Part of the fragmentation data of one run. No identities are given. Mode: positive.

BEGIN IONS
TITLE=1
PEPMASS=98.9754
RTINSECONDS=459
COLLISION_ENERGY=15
51.9589 100
58.9451 41
59.0126 40
91.9441 34
91.9619 77
END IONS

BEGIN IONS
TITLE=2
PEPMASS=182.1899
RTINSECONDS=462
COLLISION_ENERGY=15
53.9321 65
65.9647 76
79.0303 100
98.9572 73
98.9758 60
103.8544 40
106.0008 27
106.9965 24
108.0860 29
110.9933 22
112.0788 70
118.8655 35
120.0536 59
133.1632 27
147.1876 40
154.0475 40
154.0843 30
159.1493 67
163.8207 44
169.2187 38
172.1946 24
182.1869 40
END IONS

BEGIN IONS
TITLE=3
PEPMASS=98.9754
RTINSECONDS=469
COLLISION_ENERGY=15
50.4401 29
57.8606 100
62.2149 45
62.2314 65
62.8645 43
64.7518 34
66.1469 51
66.5206 43
70.8484 27
76.9526 39
83.6892 65
89.3162 35
89.9146 43
90.4704 27
93.5394 35
95.7989 53
95.9165 63
END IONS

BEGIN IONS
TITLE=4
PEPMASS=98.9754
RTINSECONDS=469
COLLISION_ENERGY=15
55.7157 38
57.3083 55
72.7386 100
83.2858 58
END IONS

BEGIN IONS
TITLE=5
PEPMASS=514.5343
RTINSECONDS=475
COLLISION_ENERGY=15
92.0583 4
105.9662 10
199.0246 7
212.2379 3
226.2524 5
227.2548 4
240.2664 30
241.0739 3
314.6851 4
326.9377 4
347.1554 6
376.6564 4
390.1596 7
422.4393 3
422.4625 8
422.4723 15
423.4696 14
423.4799 6
424.3023 5
424.4752 5
473.0155 5
514.5355 100
END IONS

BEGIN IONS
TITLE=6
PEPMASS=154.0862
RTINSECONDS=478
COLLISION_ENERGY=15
54.9665 34
67.0207 30
81.0695 34
88.0480 16
112.9375 19
115.1535 20
118.9887 100
131.0506 20
135.0864 57
135.8399 47
142.0886 19
142.1379 26
146.0547 20
END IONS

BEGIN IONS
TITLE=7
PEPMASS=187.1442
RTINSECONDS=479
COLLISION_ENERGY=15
108.0791 34
122.9563 85
138.9021 54
141.0180 41
142.8762 46
143.0026 37
147.9974 100
156.9641 71
170.2152 56
179.1842 68
END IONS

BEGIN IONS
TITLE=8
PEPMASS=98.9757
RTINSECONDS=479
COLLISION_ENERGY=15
62.9720 100
81.0514 96
96.1029 91
END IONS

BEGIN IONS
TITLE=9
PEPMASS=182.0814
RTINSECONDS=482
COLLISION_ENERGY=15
55.0534 33
77.0369 25
96.0811 63
98.9905 37
99.9759 53
100.1097 46
104.9405 30
105.0706 100
106.0652 33
109.0776 49
122.0752 36
122.0963 27
137.1065 66
155.0892 32
162.9476 27
END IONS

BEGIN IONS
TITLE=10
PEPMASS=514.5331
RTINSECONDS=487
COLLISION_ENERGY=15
91.0532 3
131.0689 3
159.0777 3
227.2543 3
229.1608 2
238.0897 3
240.2693 17
241.2727 4
244.1103 3
282.1184 3
300.1969 3
314.0339 3
320.1416 4
356.2845 3
403.3508 4
422.4670 32
423.4643 5
423.4710 11
425.3414 5
463.1488 3
504.8897 4
514.5323 100
END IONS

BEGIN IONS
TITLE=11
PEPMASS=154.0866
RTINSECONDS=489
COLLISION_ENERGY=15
78.0278 100
78.0433 94
94.9548 85
115.0482 59
135.9095 59
145.9465 82
147.0536 53
END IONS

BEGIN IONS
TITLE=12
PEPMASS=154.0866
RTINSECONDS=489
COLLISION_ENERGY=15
80.0428 41
98.0617 54
117.9523 61
154.0863 100
END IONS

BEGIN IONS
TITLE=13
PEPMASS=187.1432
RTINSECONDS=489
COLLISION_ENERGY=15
56.9803 19
62.0423 23
66.0686 46
70.9890 18
74.9391 18
90.9105 24
91.0221 28
91.9555 20
109.0862 34
116.8851 37
124.1120 100
125.1198 24
132.0997 27
134.0988 31
143.0853 21
143.1186 16
146.0995 23
149.0233 80
151.0196 20
155.0200 26
172.0413 23
175.0879 20
END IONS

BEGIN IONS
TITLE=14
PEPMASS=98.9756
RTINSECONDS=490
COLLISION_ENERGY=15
58.9644 36
72.0280 69
77.0828 62
81.0695 95
81.9310 69
92.0128 100
93.8776 98
END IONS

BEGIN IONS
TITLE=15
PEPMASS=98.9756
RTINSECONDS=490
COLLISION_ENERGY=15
56.6641 86
81.2250 71
87.2709 54
88.3962 100
END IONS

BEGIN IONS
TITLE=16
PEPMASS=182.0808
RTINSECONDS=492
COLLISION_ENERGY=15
55.9315 78
74.0130 100
83.0589 33
84.8883 60
84.9830 47
91.9827 40
93.0583 73
98.0599 33
99.0218 33
103.9245 96
106.0665 42
107.9339 65
116.9533 44
124.9256 82
126.0901 49
128.8297 65
145.0872 89
150.0490 53
167.0703 56
179.0923 33
END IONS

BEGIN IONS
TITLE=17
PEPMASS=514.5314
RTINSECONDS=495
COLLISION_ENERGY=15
91.0530 5
154.0870 7
173.0822 7
182.0818 5
226.2551 7
240.2674 9
240.2730 7
241.2706 7
251.1368 7
258.0486 6
281.2649 13
285.1214 6
309.3380 11
320.1439 5
344.9864 5
422.4717 61
423.4817 5
429.9696 10
452.1463 5
452.2028 10
470.3098 12
514.5339 100
END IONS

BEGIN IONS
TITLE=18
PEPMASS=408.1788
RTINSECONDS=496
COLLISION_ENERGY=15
133.0758 14
135.0808 19
136.0815 11
139.0778 14
152.1041 16
162.0909 18
163.0780 24
180.1024 100
190.0857 44
208.0998 20
210.8932 11
229.1948 11
236.0890 11
273.1330 20
310.1088 11
314.0703 12
316.3008 12
316.7743 19
329.1186 12
333.1024 14
337.9474 17
395.1598 86
END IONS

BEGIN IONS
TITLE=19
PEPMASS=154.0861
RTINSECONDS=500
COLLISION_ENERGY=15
113.5021 43
115.0530 36
121.0900 100
141.2925 58
154.0877 25
END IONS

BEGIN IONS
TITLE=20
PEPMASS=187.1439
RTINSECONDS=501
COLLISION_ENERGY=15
73.9280 100
81.0694 31
107.0829 33
122.0616 26
122.9558 26
143.0529 26
150.1052 59
152.1041 79
160.0105 26
162.1033 24
165.1127 50
170.0288 95
172.0450 64
END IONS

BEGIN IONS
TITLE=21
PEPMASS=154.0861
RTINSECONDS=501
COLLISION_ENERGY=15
98.0624 35
121.9729 100
154.0866 38
END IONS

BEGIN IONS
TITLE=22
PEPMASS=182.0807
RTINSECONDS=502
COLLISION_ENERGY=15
59.9903 33
62.9408 38
64.0650 29
79.0539 42
85.0852 37
85.9955 28
90.9293 38
93.0612 45
109.0776 28
109.1139 40
117.0697 51
117.8481 29
119.0872 55
140.0389 36
150.1065 29
153.9831 44
154.0880 49
164.0556 44
167.0160 38
177.9021 44
179.9115 44
180.1851 100
END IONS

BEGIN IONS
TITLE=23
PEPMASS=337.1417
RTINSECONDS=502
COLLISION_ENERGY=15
55.0542 2
81.0699 4
82.0729 2
84.0805 3
91.0533 3
131.0871 2
137.0600 8
154.0864 100
155.0859 6
155.0914 3
164.1079 3
179.0818 2
181.0170 2
182.0811 33
225.9380 2
243.1620 5
253.1309 2
256.9607 3
264.0976 4
300.1935 2
303.2103 5
321.2167 3
END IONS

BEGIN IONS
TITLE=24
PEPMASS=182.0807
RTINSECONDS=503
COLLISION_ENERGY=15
95.0601 20
106.0663 100
136.9699 61
137.1095 23
143.0164 21
149.0731 35
150.1294 21
151.0795 20
154.0866 40
168.0445 27
END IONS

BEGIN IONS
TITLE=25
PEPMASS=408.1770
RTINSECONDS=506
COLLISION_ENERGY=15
93.0699 17
105.0681 17
135.0792 55
138.0906 17
146.0825 13
147.0815 15
152.1090 20
163.0747 59
172.1167 13
180.0956 20
180.1019 100
190.0841 22
197.0251 13
199.1103 16
208.0960 50
209.0782 13
213.1179 14
225.0920 15
226.1057 17
227.1051 14
253.1190 59
342.0861 32
END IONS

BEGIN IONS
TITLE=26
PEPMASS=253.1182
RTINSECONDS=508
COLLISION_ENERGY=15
59.0494 15
81.0443 14
91.0550 47
127.0535 11
128.0636 13
134.0000 24
135.0805 100
147.0828 18
152.1069 22
155.0562 14
166.9625 14
167.0630 13
180.0981 10
180.1050 9
183.0815 13
190.0858 18
214.0565 32
216.0798 14
226.0778 15
226.1094 43
234.1105 14
235.0562 12
END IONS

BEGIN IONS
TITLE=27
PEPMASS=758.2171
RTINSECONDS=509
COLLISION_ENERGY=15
73.0464 15
147.0655 33
207.0300 21
221.0836 17
222.0852 19
266.9947 13
267.9987 16
281.0508 100
282.0553 12
324.9857 14
341.0160 36
342.0172 18
355.0672 12
429.0897 14
430.0896 12
431.0872 15
433.4697 16
494.7075 11
505.1067 20
747.9850 13
758.2097 22
758.2256 26
END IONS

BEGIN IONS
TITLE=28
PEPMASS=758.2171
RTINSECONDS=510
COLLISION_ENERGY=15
147.0653 22
149.0472 10
207.0303 27
221.0827 26
266.9969 16
281.0500 100
282.0511 30
283.0476 23
324.9898 14
327.9635 11
341.0155 48
355.0703 11
415.0327 30
416.0354 9
417.0293 11
429.0904 28
430.0831 8
431.0896 8
503.1064 41
518.3465 12
726.3473 9
758.2184 37
END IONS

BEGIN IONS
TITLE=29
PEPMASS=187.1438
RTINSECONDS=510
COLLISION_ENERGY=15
75.1093 48
79.0544 90
80.0584 80
82.1032 55
90.0382 50
108.1031 48
112.1000 100
115.0452 60
120.1611 98
123.0848 73
125.1152 59
129.0475 65
129.0673 83
131.0739 65
133.1011 77
142.0754 55
143.0774 88
144.0831 50
146.0278 50
147.1887 67
172.0449 70
185.1986 67
END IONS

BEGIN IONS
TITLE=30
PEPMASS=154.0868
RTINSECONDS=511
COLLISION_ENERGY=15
52.6053 23
61.1019 21
67.3324 49
69.4525 41
118.4119 23
120.6008 27
126.0546 63
135.3241 100
138.8186 48
154.0835 56
END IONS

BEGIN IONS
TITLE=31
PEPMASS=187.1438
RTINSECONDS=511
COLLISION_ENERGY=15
63.9834 54
81.0625 13
81.0696 29
84.0815 65
107.9620 22
122.9544 100
123.1557 59
124.1100 30
127.0212 21
142.9631 48
152.0623 14
169.0409 16
172.0392 17
END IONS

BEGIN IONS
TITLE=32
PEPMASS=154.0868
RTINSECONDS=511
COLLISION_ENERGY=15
118.0639 49
139.1235 68
144.0951 100
154.0831 66
END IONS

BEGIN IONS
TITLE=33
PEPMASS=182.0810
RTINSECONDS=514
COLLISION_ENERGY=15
83.0864 100
108.0844 28
123.0921 73
154.0836 61
166.9874 37
168.0492 31
END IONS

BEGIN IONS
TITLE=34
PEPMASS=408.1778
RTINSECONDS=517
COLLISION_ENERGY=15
135.0809 62
149.0613 13
152.1068 16
163.0719 33
180.0956 29
180.1021 100
186.0232 16
187.0473 13
190.0887 20
208.0972 78
225.1235 13
236.0888 16
253.1156 39
253.1231 15
263.9342 16
268.0646 15
279.9192 14
310.1060 13
311.7337 18
349.1402 17
373.2815 15
408.1773 12
END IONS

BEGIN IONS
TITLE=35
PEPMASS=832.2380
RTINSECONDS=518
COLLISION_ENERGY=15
73.0471 20
114.1495 11
147.0655 16
207.0351 27
221.0834 64
224.0794 11
253.0158 10
267.0020 11
268.9792 11
281.0482 56
282.0492 28
313.1207 15
341.0175 22
342.0137 14
355.0711 100
356.0755 10
357.0697 19
400.9838 10
415.0342 20
429.0864 18
477.7937 11
832.2410 13
END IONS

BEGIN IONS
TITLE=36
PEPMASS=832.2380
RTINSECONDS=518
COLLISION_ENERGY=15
147.0654 15
221.0839 60
224.7994 9
267.0013 21
281.0508 48
283.0440 9
284.0487 8
296.0052 8
326.9661 13
341.0162 16
342.0140 9
355.0683 100
356.0723 26
357.0602 12
357.0694 11
415.0367 14
429.0874 9
430.0876 9
551.5497 9
786.3201 8
832.2276 19
832.2451 21
END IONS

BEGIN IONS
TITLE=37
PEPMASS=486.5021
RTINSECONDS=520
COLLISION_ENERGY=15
92.1246 9
162.1228 9
199.1069 8
205.0694 8
212.2341 18
230.1209 8
240.2669 11
242.1207 11
251.1095 7
260.1259 8
277.7734 7
283.1576 8
288.0738 7
297.1296 7
337.1509 9
380.3300 9
393.1077 8
394.4375 58
395.4413 12
451.1611 8
475.2444 10
486.5014 100
END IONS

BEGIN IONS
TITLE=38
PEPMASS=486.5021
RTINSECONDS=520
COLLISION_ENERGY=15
91.0544 7
107.0488 5
133.0659 8
204.1411 6
212.2431 8
215.1068 16
216.1038 6
222.1917 5
240.2709 6
254.7816 7
258.1139 8
258.1607 6
262.1626 11
278.1351 5
306.1732 6
351.1534 7
368.1892 5
394.4279 6
394.4410 39
395.4458 21
451.1708 6
486.5030 100
END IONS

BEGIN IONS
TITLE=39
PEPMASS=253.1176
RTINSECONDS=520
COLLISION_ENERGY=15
58.8984 47
93.0682 44
94.0740 45
96.0472 100
109.1028 52
110.0781 48
110.1035 54
120.0420 55
135.0780 68
137.0995 92
138.1008 54
147.0969 42
149.0734 40
165.0909 63
166.0721 88
166.0837 46
168.0831 49
174.0549 60
174.0878 78
180.1018 74
195.1047 48
197.0894 72
END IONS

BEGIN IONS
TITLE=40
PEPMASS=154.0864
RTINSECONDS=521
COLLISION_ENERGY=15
58.0060 100
65.9602 33
68.0132 21
98.0604 34
108.0928 48
112.0850 22
115.0520 21
125.8795 42
128.1371 71
141.1218 21
143.1909 23
145.9599 48
154.0832 21
END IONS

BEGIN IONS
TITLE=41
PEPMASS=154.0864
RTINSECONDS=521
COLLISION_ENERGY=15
120.1384 95
120.9601 49
144.0858 100
152.0627 68
END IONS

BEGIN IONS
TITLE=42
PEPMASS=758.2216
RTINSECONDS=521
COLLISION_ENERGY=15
72.9209 12
94.0769 9
147.0664 29
166.1110 9
207.0363 12
221.0856 21
266.9988 21
281.0510 100
282.0506 12
283.0549 12
326.9637 16
341.0122 11
341.0204 16
342.0217 23
343.0183 9
355.0719 12
429.0888 14
490.7635 10
502.7411 8
503.1085 12
504.1162 11
758.2305 12
END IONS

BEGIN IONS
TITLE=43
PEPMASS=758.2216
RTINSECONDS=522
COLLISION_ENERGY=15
73.0475 16
147.0650 36
221.0833 27
222.0836 17
267.9993 13
279.1388 12
281.0510 100
282.0512 34
283.0457 17
326.9642 19
341.0179 49
343.0179 21
355.0726 29
415.0357 19
416.0330 11
429.0843 18
503.1050 20
503.5357 11
643.5635 10
731.3482 18
758.2164 17
758.2323 20
END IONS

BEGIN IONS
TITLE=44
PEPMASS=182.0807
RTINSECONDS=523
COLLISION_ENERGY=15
80.0581 27
81.0707 53
83.0844 56
84.0782 27
95.0251 62
106.0656 55
112.0788 49
123.0631 35
146.0320 100
147.1948 29
166.9660 55
END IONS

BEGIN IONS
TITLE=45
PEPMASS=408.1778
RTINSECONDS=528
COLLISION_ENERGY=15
119.0859 26
123.0890 19
124.0801 16
135.0813 28
136.0834 35
164.1071 16
180.1020 100
186.0213 19
190.0868 18
191.1184 29
194.1636 14
208.0982 40
225.1245 16
253.1181 81
257.1210 14
260.1283 15
286.1051 15
292.0980 14
299.0374 13
302.1527 14
325.1961 14
392.1969 17
END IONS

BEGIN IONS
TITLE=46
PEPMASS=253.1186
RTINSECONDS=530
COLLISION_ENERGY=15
53.0132 46
77.0402 53
91.0547 47
93.0682 51
97.9805 39
118.0642 100
121.0805 36
130.0951 42
131.0869 73
136.1594 51
142.0286 69
150.0493 68
155.9426 59
159.0690 53
166.0777 46
175.0802 75
181.1073 39
192.0734 63
194.0869 58
233.0308 81
245.8989 51
246.9231 80
END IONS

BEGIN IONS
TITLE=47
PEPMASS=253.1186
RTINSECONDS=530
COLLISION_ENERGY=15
91.0551 21
96.0806 51
110.0714 38
111.0785 17
134.0687 20
134.0991 37
137.0927 22
151.0980 22
152.0721 20
152.1044 100
161.0797 18
166.9622 38
166.9690 24
180.1025 46
183.0494 23
191.0721 32
208.0999 62
222.8694 18
235.9966 21
236.0250 19
236.1351 27
247.9777 18
END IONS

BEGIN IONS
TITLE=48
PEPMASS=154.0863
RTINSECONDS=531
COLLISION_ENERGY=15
54.0735 79
77.9367 59
84.0966 36
85.0308 41
86.0865 36
108.9053 54
120.0754 38
120.8884 90
123.9696 69
125.1181 56
134.8383 72
136.0167 85
154.0846 100
END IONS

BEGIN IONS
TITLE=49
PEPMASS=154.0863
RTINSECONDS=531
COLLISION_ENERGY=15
55.0545 60
82.0360 43
82.0716 59
83.0853 74
98.0643 100
124.0771 62
141.0717 40
152.0546 71
END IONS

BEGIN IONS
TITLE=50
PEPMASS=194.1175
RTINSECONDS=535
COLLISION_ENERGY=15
67.8932 59
70.0660 29
77.0366 78
87.8752 59
96.9609 29
106.1167 59
107.0490 67
108.0514 41
112.0864 53
120.9427 43
122.0720 35
131.0881 84
135.0440 100
136.0449 61
138.1253 35
151.0869 47
165.0362 47
166.9723 31
182.0879 67
END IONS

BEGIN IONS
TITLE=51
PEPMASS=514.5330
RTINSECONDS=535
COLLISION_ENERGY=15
91.0529 6
153.1091 5
215.0975 4
217.0638 3
236.1045 5
240.2711 20
254.2889 4
258.1245 4
259.8988 4
298.1140 5
299.9376 4
333.1440 6
345.1378 4
408.8633 3
422.4626 9
422.4714 37
423.4732 19
433.1651 3
435.1571 4
446.1404 5
462.2035 5
514.5355 100
END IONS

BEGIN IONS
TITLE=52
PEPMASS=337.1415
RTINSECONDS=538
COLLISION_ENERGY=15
78.9854 4
81.0703 4
83.0508 6
83.0872 4
100.0793 3
109.0648 3
137.0566 10
154.0868 100
155.0906 17
159.8858 4
171.0509 4
173.1087 4
177.1396 5
182.0809 41
183.0760 5
183.0816 6
183.0879 9
204.0843 4
217.0869 3
277.0894 4
291.0211 9
310.1096 5
END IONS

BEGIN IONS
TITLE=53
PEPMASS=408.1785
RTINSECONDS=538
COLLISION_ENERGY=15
78.9856 12
135.0802 30
146.0668 11
152.1102 27
162.0896 10
163.0729 22
172.0775 16
180.0995 34
180.1035 43
181.0852 13
181.1033 32
190.0839 10
191.0695 27
207.1106 20
208.0970 100
236.7476 10
253.1175 23
258.0853 12
265.1095 11
286.0729 12
355.1246 12
391.1497 10
END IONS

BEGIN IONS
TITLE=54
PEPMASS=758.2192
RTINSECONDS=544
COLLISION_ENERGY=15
73.0463 13
147.0649 17
207.0302 15
208.0353 11
221.0844 23
222.0876 16
281.0517 100
282.0532 53
283.0460 13
326.9652 23
341.0161 38
341.0243 11
342.0155 13
343.0120 15
355.0732 23
356.0714 9
382.2228 10
415.0349 18
429.0799 9
429.0941 11
696.0450 10
758.2179 9
END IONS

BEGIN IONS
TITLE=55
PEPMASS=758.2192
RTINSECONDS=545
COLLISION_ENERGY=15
73.0470 7
147.0636 28
148.0651 8
149.0438 7
207.0336 14
221.0835 20
281.0503 100
282.0547 18
283.0478 18
286.0472 12
299.0609 8
341.0205 35
351.6693 13
355.0738 32
356.0726 15
429.0851 13
430.0923 9
431.0807 7
503.0989 11
504.1064 13
710.2701 8
758.2249 29
END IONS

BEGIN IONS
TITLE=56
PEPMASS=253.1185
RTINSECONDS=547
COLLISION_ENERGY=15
95.9359 41
100.0377 52
111.0700 76
119.0839 45
132.0627 100
133.0659 51
135.0413 42
138.9553 38
152.1097 53
154.1219 40
163.0747 45
164.0586 44
165.0906 40
172.0722 64
172.1109 53
180.0988 90
180.1039 57
184.9198 49
191.0701 64
213.8426 65
234.0569 42
245.2550 40
END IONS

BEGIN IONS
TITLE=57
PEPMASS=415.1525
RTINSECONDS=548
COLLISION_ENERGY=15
113.0613 80
122.0608 76
132.1043 71
158.0619 54
162.1194 55
174.0924 51
176.0710 63
187.0959 92
189.0892 69
204.0963 79
206.1204 100
232.0960 87
233.1229 62
235.1326 62
239.1498 63
250.1064 76
260.1277 55
264.0742 53
312.0865 59
322.1008 54
349.7683 58
383.1021 55
END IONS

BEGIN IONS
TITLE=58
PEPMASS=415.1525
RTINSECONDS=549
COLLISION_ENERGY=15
101.9731 32
120.0140 41
122.0647 30
133.1033 35
143.0881 36
169.0173 44
172.1362 45
184.8276 74
204.0998 66
205.1045 52
217.0828 33
224.1283 40
227.1524 51
232.0975 100
234.1112 35
234.1171 31
251.0750 38
260.0914 58
261.0733 41
274.7835 39
310.0808 36
415.1497 61
END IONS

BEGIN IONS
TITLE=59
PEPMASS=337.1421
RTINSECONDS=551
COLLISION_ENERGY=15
69.0550 5
78.9856 7
81.0686 5
98.0614 9
109.0630 6
126.0903 6
137.0601 13
140.9250 5
154.0855 100
154.8281 5
155.0873 7
174.1223 7
182.0811 43
183.0787 5
187.0397 5
201.0478 6
209.1785 6
217.0855 9
251.1384 6
307.1242 6
323.9849 17
334.1869 7
END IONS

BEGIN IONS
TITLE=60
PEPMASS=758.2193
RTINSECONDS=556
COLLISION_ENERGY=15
147.0654 23
207.0320 24
207.0379 23
221.0831 40
252.1566 13
266.9988 27
281.0532 100
282.0490 34
283.0533 11
295.0974 15
326.9688 23
341.0149 36
342.0152 45
355.0692 29
356.0669 15
395.1646 16
400.9797 13
415.0392 27
429.0839 19
503.1022 18
743.4485 12
758.2225 27
END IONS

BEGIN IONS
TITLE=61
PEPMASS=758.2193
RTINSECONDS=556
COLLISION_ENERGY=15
73.0455 10
147.0651 34
207.0298 23
221.0849 48
266.9937 19
281.0504 100
282.0505 51
283.0498 15
324.9867 14
325.9768 7
326.9612 14
327.9639 13
341.0177 63
342.0229 13
355.0714 18
415.0287 8
416.0365 13
429.0928 11
499.6743 9
503.1038 16
504.1054 10
758.2213 18
END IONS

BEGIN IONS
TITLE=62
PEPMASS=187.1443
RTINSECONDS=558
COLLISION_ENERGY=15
58.0661 52
78.9834 34
122.9587 100
124.1127 53
130.0326 40
134.0960 40
142.9625 47
150.0499 42
171.0375 58
171.0806 45
172.0423 45
172.1182 26
184.0738 66
END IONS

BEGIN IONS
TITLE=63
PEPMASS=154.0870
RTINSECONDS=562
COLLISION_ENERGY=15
98.0582 100
111.0751 42
120.8832 51
154.0859 85
END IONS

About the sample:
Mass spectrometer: Waters SYNAPT G2-S
